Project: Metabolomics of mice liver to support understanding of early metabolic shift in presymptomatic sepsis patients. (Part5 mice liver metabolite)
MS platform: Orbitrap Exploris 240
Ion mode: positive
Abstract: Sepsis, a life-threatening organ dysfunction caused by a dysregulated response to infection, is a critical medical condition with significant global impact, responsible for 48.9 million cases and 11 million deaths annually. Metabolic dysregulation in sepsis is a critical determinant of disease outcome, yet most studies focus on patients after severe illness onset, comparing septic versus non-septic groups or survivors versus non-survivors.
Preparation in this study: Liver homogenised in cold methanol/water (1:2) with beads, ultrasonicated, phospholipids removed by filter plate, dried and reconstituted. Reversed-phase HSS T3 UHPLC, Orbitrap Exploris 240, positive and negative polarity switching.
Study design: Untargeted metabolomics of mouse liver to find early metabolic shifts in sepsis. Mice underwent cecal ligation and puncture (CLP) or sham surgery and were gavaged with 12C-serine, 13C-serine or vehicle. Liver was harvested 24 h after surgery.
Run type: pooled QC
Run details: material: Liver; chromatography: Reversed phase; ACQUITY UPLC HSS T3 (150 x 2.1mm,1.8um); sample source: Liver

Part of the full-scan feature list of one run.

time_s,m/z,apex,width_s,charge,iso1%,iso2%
377,281.113,1.3e6,3,-,-,-
377,362.218,8.2e5,3,-,-,-
377,329.218,5.0e5,3,-,-,-
377,215.139,4.8e5,3,-,-,-
377,581.988,4.6e5,5,3,121,-
377,689.026,2.4e5,3,3,150,-
377,187.144,1.8e5,5,-,-,-
377,447.244,1.5e5,3,-,-,-
377,571.648,1.2e5,4,-,-,-
378,326.169,1.3e6,3,-,-,-
378,575.491,1.1e6,3,-,-,-
378,606.323,8.9e5,3,2,62,-
378,701.373,8.9e5,3,-,-,-
378,275.160,8.7e5,3,-,-,-
378,625.003,8.5e5,3,3,118,-
378,701.171,8.2e5,2,-,-,-
378,695.186,7.6e5,3,-,-,-
378,694.985,7.5e5,3,-,-,-
378,527.355,6.8e5,3,-,-,-
378,701.573,6.6e5,3,-,-,-
378,576.160,6.5e5,3,-,-,-
378,701.773,6.0e5,3,-,-,-
378,584.644,5.0e5,3,-,-,-
378,695.386,4.2e5,3,-,-,-
378,694.785,3.8e5,3,-,-,-
378,707.714,3.2e5,3,3,110,-
378,500.585,3.1e5,3,-,-,-
378,876.463,2.8e5,3,-,-,-
378,482.773,2.6e5,3,-,-,-
378,584.811,2.6e5,2,-,-,-
378,868.480,2.5e5,3,2,81,-
378,868.729,2.1e5,3,-,-,-
378,579.323,2.1e5,3,-,-,-
378,560.999,2.0e5,3,-,-,-
378,750.373,1.9e5,3,-,-,-
378,321.851,1.8e5,3,-,-,-
378,700.971,1.6e5,3,-,-,-
378,122.096,1.3e5,4,-,-,-
379,539.302,1.4e6,3,3,95,-
379,324.190,1.3e6,3,-,-,-
379,441.788,1.1e6,3,2,52,-
379,534.262,1.0e6,3,2,58,-
379,481.941,9.7e5,3,3,129,-
379,648.682,6.8e5,3,3,122,-
379,722.408,6.0e5,3,2,85,-
379,358.207,5.4e5,3,-,-,-
379,486.309,5.3e5,3,3,81,-
379,293.150,4.2e5,3,-,-,-
379,808.450,4.0e5,3,2,99,-
379,497.233,3.4e5,3,-,-,-
379,227.175,3.2e5,5,-,-,-
379,629.675,2.9e5,3,-,-,-
379,566.336,2.8e5,3,-,-,-
379,371.193,2.1e5,3,-,-,-
379,330.212,2.0e5,3,-,-,-
379,294.861,1.8e5,5,-,-,-
379,427.256,1.4e5,3,-,-,-
379,668.356,1.3e5,5,-,-,-
379,308.161,1.2e6,3,-,-,-
379,500.356,1.0e6,3,-,-,-
379,213.160,9.9e5,3,-,-,-
379,72.081,8.8e5,3,-,-,-
379,704.796,6.8e5,3,-,-,-
379,704.996,6.0e5,3,-,-,-
379,546.966,5.6e5,3,3,104,-
379,642.317,5.5e5,3,2,65,-
379,289.116,5.1e5,3,-,-,-
379,337.203,5.0e5,3,-,-,-
379,880.993,4.9e5,3,-,-,-
379,880.743,4.8e5,2,-,-,-
379,554.313,4.5e5,3,3,80,-
379,250.681,3.3e5,2,-,-,-
379,704.595,3.3e5,3,-,-,-
379,389.235,3.2e5,3,-,-,-
379,673.039,3.2e5,5,3,100,-
379,587.498,3.2e5,3,3,96,-
379,185.165,2.9e5,3,-,-,-
379,300.192,2.9e5,5,-,-,-
379,169.086,2.7e5,4,-,-,-
379,132.102,2.7e5,3,-,-,-
379,819.946,1.8e5,3,-,-,-
380,295.165,8.1e5,3,-,-,-
380,612.845,7.5e5,3,2,57,-
380,750.883,7.1e5,3,2,71,-
380,409.208,5.1e5,3,-,-,-
380,470.334,4.9e5,4,-,-,-
380,468.288,4.6e5,3,-,-,-
380,705.197,4.4e5,3,-,-,-
380,834.426,3.5e5,3,-,-,-
380,392.182,3.4e5,3,-,-,-
380,500.922,2.7e5,5,3,59,-
380,587.665,2.2e5,3,-,-,-
380,705.397,1.7e5,3,-,-,-
380,330.202,1.2e5,3,-,-,-
381,120.081,1.0e6,3,-,-,-
381,353.722,5.0e5,3,-,-,-
381,458.309,4.8e5,3,-,-,-
381,183.102,3.0e5,5,-,-,-
381,412.159,3.0e5,3,-,-,-
381,684.862,2.4e5,3,-,-,-
381,318.191,2.2e5,3,-,-,-
381,269.095,1.7e5,3,-,-,-
381,199.144,1.6e5,6,-,-,-
381,670.370,1.6e5,4,-,-,-
381,573.813,7.0e5,2,2,47,-
381,659.383,6.7e5,3,2,69,-
381,464.196,6.6e5,3,-,-,-
381,678.339,6.6e5,3,2,78,-
381,292.129,5.8e5,3,-,-,-
381,726.895,4.3e5,3,2,75,-
381,731.394,4.3e5,2,3,106,-
381,694.904,3.5e5,3,2,84,-
381,364.701,3.3e5,3,-,-,-
381,388.724,3.1e5,3,-,-,-
381,321.192,2.4e5,3,-,-,-
381,461.280,2.4e5,3,-,-,-
381,653.354,2.4e5,3,3,95,-
381,418.265,2.3e5,3,-,-,-
381,360.202,2.3e5,3,-,-,-
381,172.133,2.1e5,4,-,-,-
381,569.804,1.9e5,3,-,-,-
381,483.737,1.4e5,3,-,-,-
382,327.201,1.3e6,3,-,-,-
382,436.237,1.2e6,3,2,48,-
382,441.264,1.1e6,3,2,49,-
382,537.327,8.8e5,3,2,57,-
382,467.734,7.1e5,3,2,54,-
382,696.373,7.0e5,3,3,117,-
382,452.255,6.8e5,3,2,54,-
382,836.116,5.6e5,3,3,138,-
382,472.805,4.0e5,3,-,-,-
382,187.108,2.9e5,3,-,-,-
382,503.325,2.8e5,3,-,-,-
382,502.273,2.4e5,3,-,-,-
382,830.429,2.2e5,3,-,-,-
382,638.592,2.2e5,4,-,-,-
382,395.726,1.8e5,4,-,-,-
382,490.284,1.3e5,4,-,-,-
382,638.342,1.2e5,4,2,126,-
382,656.351,1.2e5,3,-,-,-
383,691.353,1.2e6,3,1,34,-
383,565.305,7.0e5,3,3,91,-
383,416.213,5.4e5,3,1,24,-
383,645.349,4.4e5,3,-,-,-
383,617.388,4.3e5,2,-,-,-
383,507.267,3.7e5,3,-,-,-
383,645.098,3.6e5,3,-,-,-
383,617.137,3.4e5,2,-,-,-
383,261.127,3.4e5,5,-,-,-
383,659.605,3.3e5,3,-,-,-
383,608.339,3.2e5,3,-,-,-
383,319.140,3.2e5,3,-,-,-
383,346.180,2.9e5,3,-,-,-
383,287.137,2.7e5,3,-,-,-
383,522.291,2.3e5,3,3,110,-
383,386.737,2.3e5,2,-,-,-
383,595.341,2.1e5,4,-,-,-
383,659.854,2.1e5,2,-,-,-
383,837.453,1.6e5,3,-,-,-
383,707.895,1.6e5,3,2,101,-
383,583.835,1.5e5,3,-,-,-
383,389.893,1.3e5,3,-,-,-
383,592.823,1.2e5,5,2,84,-
383,373.245,1.2e5,7,-,-,-
383,272.186,8.9e5,3,-,-,-
383,329.150,6.5e5,3,-,-,-
383,333.156,6.4e5,3,-,-,-
383,253.164,4.7e5,3,-,-,-
383,632.304,4.6e5,3,-,-,-
383,422.269,4.0e5,3,-,-,-
383,810.491,3.1e5,3,2,92,-
383,516.320,2.7e5,3,-,-,-
383,542.278,1.2e5,3,-,-,-
384,576.827,6.2e5,3,2,72,-
384,379.221,6.0e5,3,-,-,-
384,384.887,4.5e5,3,-,-,-
384,393.745,3.8e5,3,-,-,-
384,591.326,3.7e5,2,-,-,-
384,532.780,3.1e5,4,-,-,-
384,756.082,2.9e5,3,3,113,-
384,431.912,2.4e5,3,-,-,-
384,647.365,1.7e5,3,-,-,-
385,620.892,3.7e5,3,-,-,-
385,672.711,3.6e5,3,-,-,-
385,786.645,3.4e5,3,-,-,-
385,786.845,3.4e5,3,-,-,-
385,163.075,2.8e5,3,-,-,-
385,620.642,2.7e5,3,2,90,-
385,627.655,2.4e5,3,-,-,-
385,627.953,2.3e5,3,-,-,-
385,672.543,2.2e5,3,3,127,-
385,503.747,1.7e5,3,-,-,-
385,538.285,1.5e5,4,-,-,-
385,807.052,1.5e5,3,-,-,-
385,534.286,1.3e5,5,-,-,-
385,324.190,4.5e5,5,-,-,-
385,387.260,3.2e5,3,-,-,-
385,149.074,3.0e5,3,-,-,-
385,301.119,2.7e5,3,-,-,-
385,328.127,1.9e5,3,-,-,-
385,650.859,1.8e5,5,2,68,-
385,741.921,1.3e5,3,-,-,-
386,418.753,1.0e6,3,2,43,-
386,482.764,9.7e5,3,2,49,-
386,524.598,7.5e5,3,3,96,-
386,402.233,6.0e5,3,1,21,-
386,361.714,3.5e5,3,-,-,-
386,366.202,3.3e5,5,-,-,-
386,691.864,2.6e5,3,2,82,-
386,539.256,2.2e5,3,-,-,-
386,722.421,2.0e5,3,-,-,-
386,771.462,1.2e5,3,-,-,-
387,632.011,9.3e5,3,3,101,-
387,105.033,8.4e5,3,-,-,-
387,180.065,7.7e5,3,-,-,-
387,701.912,7.7e5,3,2,74,-
387,491.254,7.7e5,3,2,45,-
387,780.947,5.8e5,3,2,68,-
387,613.330,5.3e5,3,2,58,-
387,742.421,4.5e5,3,-,-,-
387,703.128,4.2e5,3,-,-,-
387,346.216,3.6e5,3,-,-,-
387,371.714,3.5e5,3,-,-,-
387,431.262,3.3e5,3,-,-,-
387,202.047,3.0e5,3,-,-,-
387,213.160,2.9e5,6,-,-,-
387,672.343,2.9e5,3,-,-,-
387,474.511,2.8e5,3,-,-,-
387,786.394,2.7e5,4,2,87,-
387,474.260,2.6e5,3,-,-,-
387,641.002,2.5e5,3,-,-,-
387,589.983,2.2e5,3,3,95,-
387,603.349,1.9e5,3,-,-,-
387,712.903,1.8e5,3,2,89,-
387,695.395,1.7e5,5,-,-,-
387,407.229,1.2e5,7,-,-,-
387,512.300,1.1e6,3,3,102,-
387,281.150,8.0e5,3,-,-,-
387,202.107,7.3e5,3,-,-,-
387,216.123,7.0e5,3,-,-,-
387,724.380,7.0e5,3,2,61,-
387,724.631,6.0e5,3,-,-,-
387,767.946,5.9e5,3,2,79,-
387,272.089,5.5e5,3,-,-,-
387,390.202,5.1e5,3,-,-,-
387,686.391,5.0e5,3,2,62,-
387,564.343,4.0e5,3,3,94,-
387,557.322,2.8e5,3,-,-,-
387,202.180,2.5e5,3,-,-,-
387,303.132,2.1e5,3,-,-,-
387,81.070,1.9e5,5,-,-,-
387,684.378,1.8e5,3,-,-,-
387,507.227,1.7e5,3,-,-,-
387,528.294,1.7e5,6,-,-,-
387,423.761,1.6e5,3,-,-,-
388,733.902,8.6e5,3,2,81,-
388,677.859,6.7e5,3,2,112,-
388,701.044,6.0e5,3,3,109,-
388,706.386,5.0e5,3,2,50,-
388,354.200,4.9e5,3,-,-,-
388,215.139,3.7e5,3,-,-,-
388,421.256,3.7e5,3,-,-,-
388,529.269,3.5e5,3,3,99,-
388,316.223,2.9e5,3,-,-,-
388,156.102,2.3e5,3,-,-,-
388,334.140,2.0e5,4,-,-,-
389,658.360,1.3e6,3,2,70,-
389,784.083,1.1e6,3,3,103,-
389,678.109,8.6e5,3,2,57,-
389,588.565,7.9e5,3,-,-,-
389,86.096,5.7e5,3,-,-,-
389,588.816,5.7e5,3,-,-,-
389,371.228,5.7e5,3,-,-,-
389,359.229,5.3e5,3,-,-,-
389,695.868,3.9e5,3,-,-,-
389,522.794,3.7e5,3,-,-,-
389,711.400,3.2e5,3,2,70,-
389,583.378,3.0e5,5,2,76,-
389,347.171,2.9e5,3,-,-,-
389,369.153,2.4e5,3,-,-,-
389,766.398,1.9e5,3,-,-,-
389,389.588,1.7e5,5,-,-,-
389,709.868,1.3e5,3,-,-,-
389,623.978,1.3e5,3,3,138,-
389,704.388,1.2e5,3,-,-,-
389,249.127,9.9e5,3,-,-,-
389,536.299,9.4e5,3,2,53,-
389,117.070,8.0e5,4,-,-,-
389,205.083,6.1e5,4,-,-,-
389,298.116,4.9e5,3,-,-,-
389,573.817,4.0e5,3,2,79,-
389,754.892,3.9e5,3,2,101,-
389,545.336,3.2e5,3,-,-,-
389,649.869,3.2e5,3,-,-,-
389,727.883,2.3e5,3,-,-,-
389,377.185,1.9e5,3,-,-,-
389,450.761,1.7e5,3,-,-,-
390,378.734,1.3e6,3,2,43,-
390,508.612,1.2e6,3,3,66,-
390,285.124,9.4e5,3,-,-,-
390,530.320,8.6e5,3,2,63,-
390,458.309,7.9e5,4,-,-,-
390,492.279,7.6e5,3,1,22,-
390,625.843,6.9e5,4,2,64,-
390,420.005,5.7e5,3,-,-,-
390,773.406,5.6e5,3,2,94,-
390,104.053,5.3e5,2,-,-,-
390,420.256,5.2e5,3,-,-,-
390,472.325,4.4e5,3,-,-,-
390,417.565,4.0e5,4,3,82,-
390,316.127,3.4e5,3,-,-,-
390,691.392,2.7e5,3,-,-,-
390,753.064,2.5e5,3,3,133,-
390,385.714,2.1e5,3,-,-,-
390,488.947,1.7e5,3,-,-,-
391,490.786,1.1e6,3,2,54,-
391,478.319,6.8e5,3,-,-,-
391,822.776,6.7e5,3,3,115,-
391,492.818,6.3e5,3,2,76,-
391,586.831,5.8e5,3,-,-,-
391,317.147,5.6e5,4,-,-,-
391,373.281,3.7e5,3,-,-,-
391,726.764,2.5e5,3,-,-,-
391,727.433,2.4e5,3,-,-,-
391,782.147,2.1e5,3,-,-,-
391,473.578,2.1e5,3,-,-,-
391,617.333,1.9e5,3,-,-,-
391,545.576,1.6e5,3,-,-,-
391,787.955,1.2e6,3,2,77,-
391,387.260,1.1e6,4,-,-,-
391,309.145,7.4e5,3,-,-,-
391,401.287,5.3e5,3,-,-,-
391,166.086,5.0e5,3,-,-,-
391,446.260,4.7e5,3,-,-,-
391,72.081,4.1e5,3,-,-,-
391,546.313,3.9e5,2,-,-,-
391,675.882,2.9e5,3,2,88,-
391,782.397,2.5e5,3,-,-,-
391,581.815,2.5e5,3,-,-,-
391,409.242,2.5e5,5,-,-,-
391,770.132,2.4e5,3,-,-,-
391,414.249,2.1e5,3,-,-,-
391,187.108,1.9e5,5,-,-,-
391,703.016,1.6e5,4,-,-,-
391,678.376,1.6e5,3,-,-,-
392,711.891,6.6e5,2,2,89,-
392,578.952,6.6e5,3,3,105,-
392,174.149,5.7e5,3,-,-,-
392,789.937,5.2e5,3,2,89,-
392,484.275,4.9e5,3,3,87,-
392,626.811,4.8e5,3,2,49,-
392,565.856,4.6e5,3,2,60,-
392,636.690,3.5e5,3,3,60,-
392,382.245,3.4e5,3,-,-,-
392,725.909,3.3e5,3,2,97,-
392,579.980,3.3e5,3,3,96,-
392,673.358,3.3e5,3,2,62,-
392,850.513,2.9e5,3,-,-,-
392,577.310,2.4e5,3,-,-,-
392,335.716,2.2e5,3,-,-,-
392,603.335,2.1e5,5,-,-,-
392,288.192,2.0e5,3,-,-,-
392,750.978,1.8e5,3,-,-,-
392,868.430,1.8e5,3,-,-,-
393,491.250,1.1e6,3,1,27,-
393,386.719,6.1e5,3,-,-,-
393,702.372,5.5e5,3,-,-,-
393,638.387,4.5e5,3,-,-,-
393,572.864,4.4e5,3,-,-,-
393,665.016,4.0e5,3,3,101,-
393,765.386,3.7e5,4,-,-,-
393,366.202,3.7e5,3,-,-,-
393,765.186,3.6e5,3,-,-,-
393,360.213,3.2e5,3,-,-,-
393,682.632,3.1e5,3,-,-,-
393,388.185,3.0e5,3,-,-,-
393,682.380,2.9e5,3,2,99,-
393,681.363,2.6e5,3,-,-,-
393,445.206,2.5e5,2,-,-,-
393,501.246,1.9e5,5,-,-,-
393,418.265,1.5e5,3,-,-,-
393,694.374,1.3e5,3,-,-,-
393,463.759,8.2e5,3,2,50,-
393,485.327,6.9e5,3,-,-,-
393,345.213,5.4e5,2,-,-,-
393,503.325,3.6e5,3,-,-,-
393,364.227,3.6e5,3,-,-,-
393,705.385,2.9e5,3,2,75,-
393,252.166,2.8e5,2,-,-,-
393,529.950,2.6e5,2,-,-,-
393,689.880,2.6e5,3,-,-,-
393,634.315,2.4e5,4,-,-,-
393,688.403,2.2e5,3,2,96,-
393,565.798,1.7e5,3,-,-,-
393,622.856,1.7e5,3,2,74,-
393,771.409,1.6e5,3,-,-,-
394,478.272,8.2e5,3,2,58,-
394,488.308,4.8e5,3,-,-,-
394,690.132,3.4e5,3,-,-,-
394,867.438,3.2e5,3,-,-,-
